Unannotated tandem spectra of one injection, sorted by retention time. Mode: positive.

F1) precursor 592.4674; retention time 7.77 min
123.117:350 133.087:999 177.111:358 221.139:350 510.434:444 575.443:418 583.922:709 584.421:896 584.927:487 586.398:572

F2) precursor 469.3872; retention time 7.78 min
133.088:69 340.209:79 348.722:56 351.200:88 460.848:999 461.348:639 461.851:143 463.327:730 463.825:299 464.329:58

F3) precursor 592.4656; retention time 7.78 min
133.085:733 136.120:266 221.234:266 309.283:289 579.436:278 583.917:999 584.431:466 586.394:400 588.733:278 590.359:411

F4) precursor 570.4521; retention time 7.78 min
109.097:129 111.118:147 133.085:151 177.112:195 561.908:999 562.406:474 562.907:198 564.385:162 564.882:246 568.444:184

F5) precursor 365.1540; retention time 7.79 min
121.097:462 149.026:518 194.138:500 243.101:999 280.044:388 363.273:481

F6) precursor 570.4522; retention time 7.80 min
133.087:529 221.135:275 313.270:275 436.771:311 539.497:275 561.907:608 562.411:999 562.910:384 563.434:282 564.388:340

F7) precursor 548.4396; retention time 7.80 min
133.086:238 137.135:126 417.340:182 441.258:119 539.893:999 540.398:578 540.896:291 541.384:123 542.373:137 542.876:329

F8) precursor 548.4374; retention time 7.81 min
102.069:108 133.087:267 177.111:130 414.766:181 539.504:140 539.895:999 540.396:586 540.901:281 542.370:155 542.880:149

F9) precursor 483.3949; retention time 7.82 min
125.098:721 171.102:643 189.114:766 195.121:633 227.134:477 228.134:488 239.148:633 435.360:355 445.364:488 481.360:999

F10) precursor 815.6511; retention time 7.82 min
133.086:999 175.094:410 177.113:419 221.138:846 265.164:376 313.312:709 357.336:530 358.333:410 397.244:384 591.356:359

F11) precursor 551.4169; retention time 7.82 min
133.086:284 415.264:228 471.370:288 539.895:856 540.396:708 540.897:564 543.374:236 548.409:999 548.913:864 549.412:739

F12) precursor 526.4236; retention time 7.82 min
133.086:237 509.362:95 517.882:581 518.387:353 518.887:165 520.361:252 520.868:157 523.362:999 524.363:463 524.450:92

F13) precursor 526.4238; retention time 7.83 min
133.086:161 509.362:92 517.883:999 518.383:523 518.882:311 520.360:392 520.861:227 521.362:103 523.361:526 524.364:313

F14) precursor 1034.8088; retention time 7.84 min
95.051:319 208.999:333 269.176:361 383.313:666 485.247:999 529.272:708 573.306:375 575.302:444 1017.728:500 1032.661:416

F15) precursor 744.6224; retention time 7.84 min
117.088:213 133.085:388 173.153:218 233.174:361 272.197:244 313.310:239 647.473:319 727.553:999 728.559:553 729.559:457

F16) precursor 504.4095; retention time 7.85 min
133.086:129 177.113:92 362.222:146 370.735:135 495.869:999 496.370:591 496.871:168 498.344:423 498.845:244 499.346:139

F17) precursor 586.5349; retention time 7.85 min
312.252:501 313.261:235 330.265:141 532.469:129 533.474:121 550.481:380 551.483:141 568.494:999 569.500:341 570.500:149

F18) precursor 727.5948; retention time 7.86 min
133.086:842 175.095:365 177.112:999 178.119:236 265.162:702 313.310:707 337.097:269 353.217:421 357.336:421 503.303:275

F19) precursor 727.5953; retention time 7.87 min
133.086:999 177.112:777 221.139:694 225.256:414 265.163:401 269.279:309 309.193:284 313.310:451 357.334:849 503.305:493

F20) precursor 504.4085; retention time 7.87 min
370.741:153 427.338:126 463.252:161 483.358:138 495.866:999 496.371:783 496.868:323 497.371:126 498.343:299 498.849:126

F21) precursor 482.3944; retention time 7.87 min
133.087:183 383.313:500 384.318:140 463.272:195 473.857:999 474.357:359 474.856:159 475.352:121 476.331:499 476.837:321

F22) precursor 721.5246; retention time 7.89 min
117.090:773 168.107:805 262.202:805 285.847:741 309.192:741 394.226:773 443.357:741 447.242:773 642.508:709 719.501:999

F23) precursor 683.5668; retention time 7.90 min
127.148:237 133.086:984 155.175:232 177.113:681 221.137:414 265.162:298 309.187:247 313.311:999 353.219:308 357.337:761

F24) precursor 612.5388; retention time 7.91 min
133.090:136 177.115:91 221.139:292 311.289:128 313.311:97 357.336:108 414.376:111 507.421:108 595.477:999 596.482:409

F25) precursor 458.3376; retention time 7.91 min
133.084:153 151.095:225 159.081:55 237.264:52 265.165:50 361.332:999 362.334:346 363.338:57 455.333:145 456.336:84

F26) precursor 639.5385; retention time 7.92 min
133.087:999 177.112:632 221.138:344 265.163:204 269.284:135 313.311:505 314.317:123 357.337:292 415.257:357 595.478:145

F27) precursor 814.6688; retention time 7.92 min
97.101:407 111.016:267 133.083:453 133.976:279 168.076:290 221.137:314 531.365:279 547.327:325 577.321:279 797.601:999

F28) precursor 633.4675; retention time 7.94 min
188.102:568 222.145:568 238.963:590 277.234:522 287.189:635 295.695:953 355.788:772 480.156:568 631.478:999 631.665:568

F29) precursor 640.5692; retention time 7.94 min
133.085:999 166.090:699 296.191:650 313.308:650 327.761:650 596.475:650 625.434:849 632.420:650 634.056:650 637.442:625

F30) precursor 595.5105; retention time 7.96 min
133.086:999 177.113:874 221.136:281 225.258:267 265.166:218 313.309:635 357.333:486 371.228:381 551.451:267 592.413:215

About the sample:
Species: Homo sapiens
Instrument: maXis
Preparation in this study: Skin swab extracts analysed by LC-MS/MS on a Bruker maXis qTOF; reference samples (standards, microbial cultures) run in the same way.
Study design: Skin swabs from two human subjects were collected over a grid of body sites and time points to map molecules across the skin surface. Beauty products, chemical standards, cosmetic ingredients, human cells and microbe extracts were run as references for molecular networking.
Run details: material: skin swab
Title: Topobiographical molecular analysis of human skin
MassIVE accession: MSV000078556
